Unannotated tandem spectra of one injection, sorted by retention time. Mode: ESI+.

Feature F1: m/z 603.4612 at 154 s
{321.2097, 1.000} {603.4638, 0.678} {339.2202, 0.145}

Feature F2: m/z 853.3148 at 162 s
{853.3131, 1.000} {659.2847, 0.678} {217.0179, 0.306} {738.2430, 0.010} {735.2701, 0.010} {793.3252, 0.009} {735.2438, 0.009} {217.1041, 0.009} {749.2913, 0.009} {637.2961, 0.007}

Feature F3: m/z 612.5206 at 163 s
{577.4786, 1.000} {279.2331, 0.665} {595.4911, 0.657} {559.4704, 0.362} {612.5115, 0.241} {297.2411, 0.187} {435.3459, 0.164} {405.3712, 0.151} {315.2552, 0.141} {391.3605, 0.071} {541.4502, 0.056} {317.2773, 0.053} {281.2512, 0.052} {463.3739, 0.048}

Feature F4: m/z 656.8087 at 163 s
{639.3103, 1.000} {637.3022, 0.612} {583.2464, 0.391} {581.2410, 0.241} {640.3127, 0.176} {656.8091, 0.116} {582.2438, 0.094} {654.3348, 0.090} {527.1881, 0.086} {584.2507, 0.059} {638.3047, 0.058} {526.1826, 0.055} {525.1801, 0.042} {337.0261, 0.026}

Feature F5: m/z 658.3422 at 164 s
{641.3162, 1.000} {585.2468, 0.309} {658.3374, 0.247} {638.3141, 0.145} {584.2520, 0.132} {639.3156, 0.112} {640.3150, 0.088} {583.2441, 0.075} {528.1945, 0.070} {529.1906, 0.056} {526.1842, 0.045} {582.2653, 0.040} {459.2862, 0.039} {581.2415, 0.036}

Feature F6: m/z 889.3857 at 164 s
{253.0887, 1.000} {695.3595, 0.322} {195.0365, 0.308} {889.3989, 0.227} {59.0639, 0.061} {831.3353, 0.045} {638.2967, 0.035} {116.9684, 0.018} {256.7268, 0.011} {235.0805, 0.011}

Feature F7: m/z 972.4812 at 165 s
{637.3031, 1.000} {654.3293, 0.212} {581.2404, 0.149} {972.4769, 0.144} {638.3032, 0.018} {525.1769, 0.011}

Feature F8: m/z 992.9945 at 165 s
{637.3003, 1.000} {695.3536, 0.576} {654.3266, 0.244} {992.9910, 0.125} {581.2424, 0.117} {695.3975, 0.055} {695.4285, 0.030} {525.1900, 0.030} {59.0620, 0.029} {581.2585, 0.028} {659.2867, 0.022} {649.6680, 0.022} {638.3181, 0.022} {354.3263, 0.016}

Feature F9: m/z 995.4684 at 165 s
{659.2910, 1.000} {695.3487, 0.365} {637.3065, 0.158} {698.3636, 0.099} {697.3812, 0.087} {695.4016, 0.087} {638.2946, 0.083} {660.2982, 0.072} {696.3544, 0.062} {695.3732, 0.062} {995.4775, 0.059} {654.3331, 0.048} {696.3365, 0.041} {639.3141, 0.020}

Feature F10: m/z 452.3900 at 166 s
{435.3662, 1.000} {452.3962, 0.672} {239.1490, 0.411} {133.0857, 0.117} {89.0612, 0.109} {392.2117, 0.070} {417.3369, 0.068} {177.1116, 0.055} {399.3315, 0.044} {435.2701, 0.037} {310.2133, 0.029} {285.2805, 0.029} {309.2070, 0.027} {293.1760, 0.024}

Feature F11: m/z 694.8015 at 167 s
{579.5322, 1.000} {59.0631, 0.922} {694.7953, 0.104} {637.3075, 0.089} {581.2359, 0.064} {686.2853, 0.061} {637.2845, 0.061} {634.4590, 0.041} {184.0737, 0.041} {353.2058, 0.036} {337.0210, 0.036} {635.4664, 0.024} {656.2850, 0.021} {100.1150, 0.014}

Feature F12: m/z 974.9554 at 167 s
{637.3015, 1.000} {659.2836, 0.741} {974.9623, 0.345} {654.3401, 0.201} {581.2374, 0.192} {638.2986, 0.129} {639.3065, 0.096} {640.3085, 0.089} {660.2740, 0.068} {655.3383, 0.034} {966.4417, 0.027} {525.1853, 0.025} {661.4604, 0.023} {651.6205, 0.022}

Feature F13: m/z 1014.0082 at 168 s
{637.2928, 1.000} {736.4097, 0.741} {654.3297, 0.664} {696.3627, 0.627} {737.4248, 0.593} {695.3505, 0.562} {1014.0003, 0.531} {637.3212, 0.393} {695.3747, 0.324} {376.3123, 0.270} {659.2750, 0.245} {659.3010, 0.168} {655.3439, 0.140} {638.2659, 0.138}

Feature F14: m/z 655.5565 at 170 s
{638.3075, 1.000} {582.2452, 0.367} {526.1811, 0.084} {581.2411, 0.065} {525.1794, 0.028} {337.0227, 0.018} {637.3049, 0.017} {393.0862, 0.016} {394.0891, 0.013} {470.1208, 0.010}

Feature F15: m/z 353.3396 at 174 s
{232.9827, 1.000} {293.0041, 0.829} {353.3420, 0.425} {148.8885, 0.297} {250.9934, 0.225} {311.0154, 0.189} {146.8742, 0.135} {59.0621, 0.094} {233.9866, 0.080} {109.1019, 0.077} {195.0320, 0.045} {123.1162, 0.042} {69.0724, 0.033} {269.0106, 0.029}

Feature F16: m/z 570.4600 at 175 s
{570.4573, 1.000} {371.2296, 0.292} {517.4594, 0.110} {535.4708, 0.104} {499.4484, 0.083} {553.4708, 0.072} {133.0861, 0.062} {553.4325, 0.042} {459.0207, 0.040} {177.1128, 0.037} {510.2805, 0.032} {221.1363, 0.022} {195.0345, 0.015} {227.1913, 0.013}

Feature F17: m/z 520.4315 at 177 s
{503.4130, 1.000} {520.4330, 0.954} {467.3821, 0.437} {279.2325, 0.377} {503.3936, 0.338} {485.3934, 0.332} {184.0763, 0.285} {485.4047, 0.262} {240.1727, 0.184} {223.1687, 0.183} {391.2826, 0.180} {251.2032, 0.170} {187.1502, 0.163} {503.3007, 0.133}

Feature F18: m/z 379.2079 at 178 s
{149.0254, 1.000} {256.9949, 0.559} {214.9484, 0.525} {217.0161, 0.321} {119.0745, 0.190} {154.9327, 0.163} {258.9773, 0.140} {214.9643, 0.128} {98.9774, 0.087} {59.0630, 0.034} {57.0713, 0.033}

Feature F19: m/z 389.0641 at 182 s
{195.0360, 1.000} {116.9683, 0.277} {371.0542, 0.199} {389.0656, 0.060} {134.9778, 0.039} {152.9900, 0.020} {329.0072, 0.018}

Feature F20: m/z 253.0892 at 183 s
{195.0358, 1.000} {116.9676, 0.741} {59.0628, 0.349} {253.0899, 0.101} {134.9780, 0.061} {88.9385, 0.028} {114.9516, 0.028} {152.9856, 0.022} {192.9986, 0.016}

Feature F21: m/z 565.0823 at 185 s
{371.0547, 1.000} {565.0767, 0.234} {195.0383, 0.161} {329.0017, 0.151} {353.0547, 0.062} {329.0140, 0.054} {116.9682, 0.044}

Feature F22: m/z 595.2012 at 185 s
{595.1968, 1.000} {560.4663, 0.626} {59.0624, 0.349} {578.5028, 0.185} {279.2426, 0.147} {578.4836, 0.145} {542.4812, 0.128} {405.3708, 0.089} {593.3024, 0.080} {559.4673, 0.078} {297.2512, 0.076} {510.2936, 0.075} {391.3725, 0.065} {470.8623, 0.048}

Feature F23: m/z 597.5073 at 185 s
{562.4915, 1.000} {579.4963, 0.380} {597.5081, 0.341} {561.4846, 0.246} {544.4821, 0.238} {299.2564, 0.190} {281.2446, 0.154} {59.0620, 0.153} {543.4711, 0.150} {317.2680, 0.145} {580.5042, 0.138} {544.4598, 0.117} {579.4155, 0.103} {455.1306, 0.099}

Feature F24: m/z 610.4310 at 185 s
{610.4290, 1.000} {417.3713, 0.923} {151.0745, 0.370} {557.3832, 0.277} {482.3735, 0.133} {441.3733, 0.058} {593.4135, 0.056} {575.4690, 0.030} {175.0742, 0.026} {593.4786, 0.019} {217.0867, 0.017} {141.0189, 0.016} {593.4586, 0.011} {513.3987, 0.011}

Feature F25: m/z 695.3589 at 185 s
{695.3542, 1.000} {635.4645, 0.202} {580.5390, 0.147} {59.0634, 0.077} {355.2136, 0.032} {637.3664, 0.026} {184.0768, 0.014} {355.2302, 0.010} {259.0181, 0.006}

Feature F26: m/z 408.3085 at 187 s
{250.1770, 1.000} {408.3091, 0.797} {221.1741, 0.667} {266.1731, 0.361} {362.3007, 0.245} {406.2909, 0.218} {81.0197, 0.144} {206.1518, 0.114} {178.1196, 0.085} {220.1671, 0.078} {222.1819, 0.062} {248.1599, 0.061} {94.0273, 0.059} {192.1348, 0.058}

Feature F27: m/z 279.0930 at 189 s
{279.0915, 1.000} {201.0453, 0.525} {149.0228, 0.400} {98.9756, 0.301} {158.9950, 0.236} {159.0324, 0.084} {219.0535, 0.065} {173.0536, 0.059} {219.0145, 0.053} {177.0029, 0.045} {205.0875, 0.030} {116.9870, 0.025} {177.0503, 0.022} {123.0017, 0.022}

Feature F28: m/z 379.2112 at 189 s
{214.9549, 1.000} {149.0218, 0.557} {318.9713, 0.346} {258.9550, 0.240} {280.0923, 0.150} {217.0177, 0.132} {361.3076, 0.057} {256.9767, 0.048}

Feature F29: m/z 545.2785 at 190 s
{435.1646, 1.000} {545.2808, 0.408} {229.0014, 0.371} {183.0421, 0.233} {379.1012, 0.099} {272.0515, 0.072} {165.0291, 0.057} {327.1654, 0.051} {379.1189, 0.047} {152.9868, 0.039} {527.9031, 0.036} {91.0542, 0.031} {433.7612, 0.026} {433.8200, 0.026}

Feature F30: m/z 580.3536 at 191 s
{195.0360, 1.000} {580.3578, 0.150} {116.9680, 0.104} {562.4894, 0.048} {563.4218, 0.036} {545.4355, 0.025} {134.9777, 0.020} {450.3691, 0.015} {578.4943, 0.013}

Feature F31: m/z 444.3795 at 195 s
{444.3813, 1.000} {324.2278, 0.926} {310.2132, 0.924} {59.0624, 0.581} {384.2516, 0.357} {323.2233, 0.310} {309.2085, 0.295} {342.2387, 0.251} {100.1132, 0.242} {328.2246, 0.130} {311.2953, 0.097} {427.3825, 0.057} {341.2314, 0.049} {427.3163, 0.041}

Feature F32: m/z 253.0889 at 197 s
{195.0360, 1.000} {116.9681, 0.660} {59.0628, 0.435} {253.0889, 0.098} {134.9785, 0.065} {152.9898, 0.027} {88.9378, 0.027} {114.9530, 0.024}

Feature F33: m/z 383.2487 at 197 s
{323.2229, 1.000} {383.2529, 0.273} {341.2367, 0.210} {324.2357, 0.040} {322.2064, 0.015} {323.9644, 0.012}

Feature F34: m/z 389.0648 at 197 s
{195.0352, 1.000} {116.9678, 0.280} {371.0533, 0.222} {329.2412, 0.095} {389.0623, 0.087} {134.9774, 0.045} {152.9879, 0.024} {328.9999, 0.016} {118.9852, 0.011}

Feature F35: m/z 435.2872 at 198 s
{435.2840, 1.000} {127.0149, 0.165} {165.0312, 0.146} {400.3326, 0.078} {109.0043, 0.063} {183.0388, 0.061} {195.0384, 0.047} {418.3554, 0.034} {417.3602, 0.034} {354.3317, 0.032} {174.1345, 0.022} {123.1208, 0.019} {59.0585, 0.013} {90.9746, 0.005}

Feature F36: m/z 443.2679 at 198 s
{323.2252, 1.000} {309.2109, 0.520} {443.2675, 0.402} {383.2466, 0.240} {341.2361, 0.171} {327.2190, 0.110} {324.2308, 0.053} {401.2538, 0.040} {342.2306, 0.015} {365.2336, 0.011} {359.2516, 0.011}

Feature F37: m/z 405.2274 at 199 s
{405.2309, 1.000} {323.2248, 0.206} {195.0336, 0.081} {59.0628, 0.034} {194.1676, 0.031} {370.3009, 0.021} {323.2541, 0.020} {246.2021, 0.017} {149.0224, 0.013} {345.2312, 0.010} {345.2863, 0.010} {293.2443, 0.009} {245.1900, 0.009} {95.0843, 0.005}

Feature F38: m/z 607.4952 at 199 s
{323.2265, 1.000} {607.4934, 0.812} {341.2364, 0.249} {549.3251, 0.099} {217.0195, 0.054} {59.0623, 0.040} {533.1866, 0.035} {262.9722, 0.025} {415.2270, 0.023} {547.2293, 0.018} {465.2449, 0.017}

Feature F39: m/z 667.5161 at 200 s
{667.5137, 1.000} {323.2261, 0.401} {607.4951, 0.323} {309.2130, 0.144} {341.2381, 0.088} {383.2448, 0.062} {625.5143, 0.047} {327.2203, 0.042} {401.2790, 0.014} {649.5112, 0.014} {382.2585, 0.013} {195.0361, 0.009} {353.2451, 0.008} {607.2533, 0.008}

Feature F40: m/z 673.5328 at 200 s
{329.2404, 1.000} {673.5377, 0.378} {367.2814, 0.161} {389.2664, 0.074} {613.4979, 0.048} {631.5259, 0.039} {315.2355, 0.022} {637.4147, 0.016} {613.4335, 0.014} {548.0409, 0.013} {519.9988, 0.013} {599.4808, 0.010} {333.0664, 0.010}

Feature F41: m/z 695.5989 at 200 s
{351.3084, 1.000} {695.5945, 0.299} {411.0433, 0.197} {580.5424, 0.110} {217.0172, 0.071} {350.3123, 0.055} {635.4283, 0.048} {580.5156, 0.044} {635.4790, 0.043} {635.4532, 0.042} {59.0634, 0.030} {350.2924, 0.019} {329.2370, 0.016} {367.2802, 0.013}

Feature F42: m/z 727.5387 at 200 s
{667.5174, 1.000} {443.2648, 0.188} {607.4963, 0.162} {309.2084, 0.155} {323.2254, 0.147} {727.5334, 0.110} {383.2452, 0.100} {668.5292, 0.054} {327.2233, 0.045} {341.2359, 0.040} {685.5286, 0.027} {441.9759, 0.020} {442.9842, 0.012} {461.2721, 0.010}

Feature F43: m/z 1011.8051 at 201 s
{667.5170, 1.000} {1011.8114, 0.815} {727.5439, 0.114} {951.7878, 0.070} {383.2498, 0.038} {309.2129, 0.034} {951.7559, 0.030} {727.2598, 0.027} {635.5025, 0.025} {951.6970, 0.025} {685.5218, 0.023} {443.2807, 0.019} {726.5669, 0.016} {653.5113, 0.015}

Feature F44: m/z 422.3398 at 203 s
{422.3365, 1.000} {142.0272, 0.350} {405.3581, 0.253} {404.3505, 0.253} {327.0415, 0.139} {323.2396, 0.111} {323.2155, 0.083} {387.3108, 0.076} {89.0566, 0.061} {381.1837, 0.060} {195.0372, 0.050} {257.0073, 0.049} {149.0242, 0.039} {157.1714, 0.039}

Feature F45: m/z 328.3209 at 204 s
{328.3183, 1.000} {311.2988, 0.721} {195.0393, 0.123} {62.0628, 0.117} {293.2066, 0.116} {286.2308, 0.114} {116.9675, 0.110} {286.2098, 0.103} {293.1969, 0.093} {117.0705, 0.066} {153.0686, 0.050} {75.0286, 0.034} {59.0653, 0.031}

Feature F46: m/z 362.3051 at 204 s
{327.2908, 1.000} {345.3003, 0.569} {253.2518, 0.291} {271.2658, 0.085} {362.3038, 0.082} {57.0726, 0.075} {97.1012, 0.053} {71.0870, 0.049} {109.1018, 0.045} {95.0874, 0.045} {137.1317, 0.039} {85.1035, 0.032} {151.1466, 0.030} {83.0869, 0.021}

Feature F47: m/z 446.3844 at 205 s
{446.3869, 1.000} {59.0629, 0.622} {428.3512, 0.309} {405.2293, 0.175} {281.2499, 0.156} {411.3419, 0.151} {309.2064, 0.131} {60.0656, 0.130} {309.2151, 0.117} {429.3870, 0.103} {383.2443, 0.048} {325.9823, 0.045} {244.1909, 0.039} {165.0859, 0.032}

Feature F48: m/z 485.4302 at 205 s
{485.4321, 1.000} {100.1129, 0.702} {324.2305, 0.349} {427.0024, 0.103} {425.2251, 0.086} {59.0631, 0.066} {384.2404, 0.065} {195.0366, 0.058} {298.2914, 0.057} {427.0404, 0.051} {323.2322, 0.045} {244.1964, 0.039} {392.9924, 0.033} {83.0854, 0.033}

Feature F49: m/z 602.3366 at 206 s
{602.3437, 1.000} {408.3117, 0.449} {217.0182, 0.317} {250.1795, 0.216} {221.1746, 0.195} {482.2255, 0.102} {544.4000, 0.089} {266.1736, 0.071} {220.1625, 0.068} {362.3030, 0.062} {166.0215, 0.054} {477.8865, 0.048} {236.1661, 0.042} {81.0194, 0.041}

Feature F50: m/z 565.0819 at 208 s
{371.0545, 1.000} {195.0358, 0.245} {329.0075, 0.126} {565.0825, 0.103} {310.9946, 0.050} {353.0424, 0.034} {116.9687, 0.033} {268.9467, 0.032} {442.9543, 0.017} {546.8641, 0.013} {134.9772, 0.012} {286.9561, 0.011}

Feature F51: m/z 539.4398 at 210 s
{539.4418, 1.000} {59.0624, 0.619} {479.1973, 0.215} {521.4638, 0.112} {195.0307, 0.112} {195.0396, 0.090} {284.2961, 0.062}

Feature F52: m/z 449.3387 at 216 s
{449.3358, 1.000} {59.0625, 0.964} {367.2938, 0.081} {431.3749, 0.036} {197.0413, 0.034} {116.9739, 0.033} {279.2345, 0.023} {260.1643, 0.022} {195.0310, 0.018} {389.2521, 0.014} {388.9959, 0.014} {238.9503, 0.011}

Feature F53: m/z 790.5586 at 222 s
{790.5535, 1.000} {772.5451, 0.158} {184.0727, 0.153} {605.5497, 0.013} {650.4376, 0.007} {690.4655, 0.006}

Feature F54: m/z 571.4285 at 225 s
{571.4318, 1.000} {562.9175, 0.165} {133.0859, 0.083} {554.4105, 0.068} {177.1095, 0.058} {372.2298, 0.051} {536.4672, 0.045} {428.2538, 0.042} {89.0613, 0.041} {371.2243, 0.036} {451.3481, 0.036} {436.7750, 0.026} {518.4714, 0.025} {500.4554, 0.025}

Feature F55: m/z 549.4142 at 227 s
{549.4167, 1.000} {489.2516, 0.361} {540.8997, 0.182} {133.0872, 0.157} {221.1383, 0.138} {532.4534, 0.126} {89.0610, 0.108} {532.3719, 0.084} {531.2979, 0.067} {427.0246, 0.060} {266.1837, 0.047} {377.3313, 0.042} {195.0383, 0.038} {116.9694, 0.031}

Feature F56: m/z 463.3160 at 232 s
{430.0932, 1.000} {446.1211, 0.901} {445.3693, 0.901} {342.0148, 0.605} {369.3399, 0.554} {169.0238, 0.469} {381.2960, 0.466} {403.2796, 0.356} {421.2664, 0.296} {325.9744, 0.280} {195.0372, 0.279} {341.0216, 0.246} {281.0510, 0.158} {463.3135, 0.155}

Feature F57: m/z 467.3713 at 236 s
{421.3621, 1.000} {379.3489, 0.684} {450.2989, 0.289} {408.2584, 0.254} {449.3693, 0.244} {335.3320, 0.230} {227.1845, 0.158} {258.9294, 0.135} {155.0113, 0.130} {403.3824, 0.126} {222.9078, 0.125} {222.8035, 0.094} {432.3893, 0.087} {407.3421, 0.085}

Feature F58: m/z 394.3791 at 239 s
{59.0625, 1.000} {394.3770, 0.553} {377.3272, 0.182} {293.0059, 0.155} {232.9848, 0.130} {195.1210, 0.110} {377.2634, 0.087} {250.9938, 0.033} {149.0224, 0.032} {133.0861, 0.032} {89.0602, 0.030} {151.1107, 0.023} {335.1298, 0.020} {311.0202, 0.020}

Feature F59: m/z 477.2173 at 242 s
{435.1660, 1.000} {229.0026, 0.724} {477.2144, 0.485} {183.0410, 0.294} {165.0314, 0.146} {379.1021, 0.142} {147.0209, 0.064} {117.0112, 0.056} {417.1530, 0.055} {271.0407, 0.037} {215.0825, 0.029} {228.2730, 0.027} {129.0123, 0.022} {82.9930, 0.021}

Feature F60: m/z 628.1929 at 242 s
{371.1005, 1.000} {355.0694, 0.904} {628.1912, 0.543} {445.1192, 0.290} {223.0626, 0.243} {281.0505, 0.224} {266.9992, 0.192} {341.0185, 0.155} {429.0906, 0.154} {593.1539, 0.102} {297.0812, 0.087} {207.0308, 0.073} {241.0717, 0.031} {285.0056, 0.025}

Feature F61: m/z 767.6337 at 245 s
{483.3512, 1.000} {767.6355, 0.545} {750.6088, 0.295} {175.1333, 0.082} {233.1759, 0.075} {291.2175, 0.051} {117.0918, 0.046} {349.2571, 0.025} {59.0518, 0.018}

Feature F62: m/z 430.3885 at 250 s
{430.3858, 1.000} {297.2782, 0.151} {174.1480, 0.116} {156.1377, 0.030} {98.0960, 0.013} {412.3817, 0.010} {395.3544, 0.010} {311.2882, 0.008} {309.2819, 0.008} {116.1085, 0.006} {57.0718, 0.005} {413.3581, 0.005}

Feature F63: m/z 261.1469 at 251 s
{98.9753, 1.000} {160.0001, 0.306} {160.0333, 0.299} {158.9940, 0.298} {99.9803, 0.224} {159.0349, 0.191} {141.0042, 0.144} {116.9884, 0.138} {227.1892, 0.137} {226.1544, 0.137} {222.8049, 0.109} {222.9103, 0.109} {201.0657, 0.103} {140.0053, 0.093}

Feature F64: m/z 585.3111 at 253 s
{195.0361, 1.000} {585.3094, 0.110} {116.9678, 0.079} {152.9888, 0.023} {568.4526, 0.015} {525.0185, 0.015} {373.0647, 0.012} {532.4489, 0.011} {524.9979, 0.011} {447.3575, 0.010}

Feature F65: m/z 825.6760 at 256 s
{541.3933, 1.000} {825.6759, 0.612} {808.6520, 0.303} {175.1331, 0.079} {233.1739, 0.054} {117.0908, 0.047} {291.2170, 0.046} {349.2578, 0.028} {59.0513, 0.015} {407.3022, 0.013}

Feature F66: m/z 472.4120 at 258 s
{472.4129, 1.000} {59.0624, 0.598} {413.2635, 0.292} {352.2615, 0.131} {412.2881, 0.096} {455.3588, 0.070} {409.3943, 0.033} {351.2581, 0.031} {455.2451, 0.026} {455.4168, 0.009} {370.2665, 0.008}

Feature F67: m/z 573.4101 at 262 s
{573.4058, 1.000} {59.0623, 0.153} {195.0347, 0.120} {513.2136, 0.049} {116.9645, 0.025} {411.0321, 0.022} {237.0812, 0.020} {538.3940, 0.010} {529.2344, 0.010} {384.2428, 0.008} {379.3149, 0.008}

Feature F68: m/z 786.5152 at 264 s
{786.5159, 1.000} {184.0727, 0.222} {59.0621, 0.052} {742.4149, 0.011} {124.9986, 0.008} {768.5484, 0.008} {337.2612, 0.007} {783.9770, 0.007} {185.0747, 0.007}

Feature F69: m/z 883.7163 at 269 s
{599.4355, 1.000} {883.7145, 0.836} {866.6903, 0.308} {175.1328, 0.071} {233.1749, 0.061} {291.2172, 0.042} {349.2599, 0.037} {117.0910, 0.036} {407.3000, 0.029} {465.3480, 0.012}

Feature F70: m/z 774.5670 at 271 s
{774.5575, 1.000} {756.5516, 0.688} {184.0726, 0.256} {185.0764, 0.010}

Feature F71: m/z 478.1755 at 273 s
{371.0998, 1.000} {355.0667, 0.750} {281.0513, 0.659} {297.0802, 0.404} {266.9978, 0.265} {223.0637, 0.231} {207.0315, 0.220} {428.3666, 0.199} {478.1765, 0.170} {443.3506, 0.144} {221.0848, 0.126} {299.0632, 0.071} {445.3851, 0.070} {461.1463, 0.064}

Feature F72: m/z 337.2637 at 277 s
{279.0951, 1.000} {201.0492, 0.204} {59.0617, 0.197} {277.0135, 0.093} {337.2668, 0.068} {59.0681, 0.055} {277.0299, 0.031}

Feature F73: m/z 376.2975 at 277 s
{376.2942, 1.000} {315.9915, 0.239} {256.9637, 0.186} {341.3183, 0.151} {359.3112, 0.088} {267.2690, 0.068} {359.3488, 0.059} {276.1603, 0.034} {274.9713, 0.017} {85.1014, 0.010}

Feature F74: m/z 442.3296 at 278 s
{360.3268, 1.000} {425.3087, 0.745} {104.9946, 0.132} {313.1819, 0.101} {327.2941, 0.078} {153.0020, 0.071} {407.4017, 0.058}

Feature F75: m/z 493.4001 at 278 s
{493.3996, 1.000} {59.0622, 0.632} {476.3072, 0.319} {195.0306, 0.221} {308.1067, 0.171} {252.0491, 0.155} {476.2888, 0.133} {238.9964, 0.132} {251.0474, 0.116} {364.1915, 0.046}

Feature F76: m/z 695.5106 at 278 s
{695.5053, 1.000} {636.4315, 0.251} {512.4424, 0.190} {580.5348, 0.105} {660.4408, 0.031} {146.9842, 0.014}

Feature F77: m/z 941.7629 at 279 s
{657.4769, 1.000} {941.7571, 0.837} {924.7486, 0.145} {924.7172, 0.130} {175.1327, 0.067} {291.2182, 0.056} {233.1731, 0.049} {349.2625, 0.029} {117.0931, 0.028} {465.3398, 0.025} {59.0497, 0.016} {512.4359, 0.015} {407.3009, 0.014} {523.3834, 0.013}

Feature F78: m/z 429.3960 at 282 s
{411.3812, 1.000} {109.1018, 0.829} {393.3707, 0.577} {127.1116, 0.161} {67.0557, 0.092} {371.0514, 0.057} {383.3296, 0.055} {267.2660, 0.052} {195.0354, 0.042} {81.0713, 0.035} {165.0911, 0.032} {59.0621, 0.025} {180.9988, 0.017} {57.0718, 0.017}

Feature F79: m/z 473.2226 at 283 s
{417.1584, 1.000} {473.2215, 0.423} {147.0204, 0.117} {361.0963, 0.116} {305.0327, 0.052} {165.0315, 0.045} {229.0025, 0.040} {147.1169, 0.038} {210.9916, 0.027} {361.1917, 0.018} {117.0106, 0.016} {159.0197, 0.016} {387.1475, 0.012} {225.0671, 0.011}

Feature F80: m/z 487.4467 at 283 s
{487.4465, 1.000} {59.0632, 0.756} {427.0074, 0.267} {383.2919, 0.152} {195.0359, 0.145} {270.2390, 0.142} {270.2524, 0.142} {280.9642, 0.130} {146.8732, 0.126} {324.9097, 0.093} {72.9918, 0.088} {100.1143, 0.078} {445.3552, 0.055}

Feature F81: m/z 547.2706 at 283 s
{547.2688, 1.000} {427.0194, 0.206} {59.0619, 0.127} {487.0336, 0.038} {324.9148, 0.037} {423.8591, 0.028} {232.9794, 0.026} {503.0259, 0.015} {487.3639, 0.015}

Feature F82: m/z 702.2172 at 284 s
{702.2177, 1.000} {355.0691, 0.790} {371.1022, 0.639} {429.0851, 0.533} {445.1211, 0.519} {341.0160, 0.441} {281.0511, 0.192} {223.0629, 0.147} {297.0819, 0.140} {266.9978, 0.089} {651.1296, 0.081} {667.1609, 0.071} {644.2789, 0.053} {519.1447, 0.050}

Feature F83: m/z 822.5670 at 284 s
{822.5589, 1.000} {804.5507, 0.729} {184.0729, 0.251} {763.4714, 0.022}

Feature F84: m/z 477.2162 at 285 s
{417.1588, 1.000} {335.1780, 0.534} {361.0957, 0.399} {279.1148, 0.272} {271.2060, 0.185} {223.0518, 0.142} {305.0335, 0.138} {215.1434, 0.085} {243.1733, 0.042} {213.1624, 0.037} {241.0616, 0.027} {159.0813, 0.026} {147.1157, 0.024} {59.0626, 0.023}

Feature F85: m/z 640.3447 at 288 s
{623.3149, 1.000} {511.1905, 0.266} {567.2537, 0.252} {640.3434, 0.154} {510.1883, 0.153} {566.2500, 0.069} {455.1281, 0.064} {622.3129, 0.053} {454.1248, 0.047} {336.1798, 0.039} {337.1828, 0.034} {280.1180, 0.032} {223.0517, 0.030} {279.1138, 0.028}

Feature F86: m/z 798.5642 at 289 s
{798.5594, 1.000} {780.5521, 0.824} {184.0720, 0.244} {700.5613, 0.015} {621.3275, 0.009}

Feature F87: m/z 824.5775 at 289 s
{806.5654, 1.000} {824.5760, 0.955} {184.0726, 0.255} {704.2905, 0.107} {621.3115, 0.067} {722.3040, 0.034} {720.2922, 0.026} {764.3377, 0.024} {806.6992, 0.017} {719.3043, 0.017} {803.9736, 0.016} {565.2260, 0.015} {644.3007, 0.014} {638.3541, 0.014}

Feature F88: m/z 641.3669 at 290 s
{624.3198, 1.000} {568.2568, 0.159} {512.1957, 0.156} {511.1913, 0.111} {567.2569, 0.054} {623.3186, 0.040} {455.1296, 0.034} {456.1319, 0.028} {510.1912, 0.025} {336.1831, 0.019} {337.1839, 0.017} {281.1213, 0.016} {280.1174, 0.014} {223.0529, 0.014}

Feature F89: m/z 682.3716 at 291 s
{622.3136, 1.000} {682.3680, 0.959} {510.1892, 0.229} {566.2512, 0.219} {621.3117, 0.213} {509.1876, 0.112} {565.2510, 0.062} {454.1275, 0.048} {453.1248, 0.043} {59.0633, 0.042} {335.1818, 0.031} {336.1830, 0.029} {223.0504, 0.027} {280.1190, 0.027}

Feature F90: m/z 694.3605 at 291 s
{621.3121, 1.000} {579.5355, 0.500} {565.2484, 0.171} {509.1916, 0.146} {453.1136, 0.060} {397.0469, 0.033} {335.1751, 0.031} {433.1622, 0.030} {184.0739, 0.029} {271.2063, 0.024} {74.0972, 0.024} {279.1257, 0.021} {579.5806, 0.021} {185.0770, 0.017}

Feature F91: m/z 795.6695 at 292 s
{483.3537, 1.000} {795.6628, 0.666} {778.6489, 0.279} {175.1331, 0.095} {117.0905, 0.076} {291.2148, 0.072} {233.1747, 0.049} {610.3194, 0.049} {184.0759, 0.033} {349.2578, 0.026} {251.1881, 0.023} {778.5463, 0.018} {778.6101, 0.018} {233.1842, 0.015}

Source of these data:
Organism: Homo sapiens
This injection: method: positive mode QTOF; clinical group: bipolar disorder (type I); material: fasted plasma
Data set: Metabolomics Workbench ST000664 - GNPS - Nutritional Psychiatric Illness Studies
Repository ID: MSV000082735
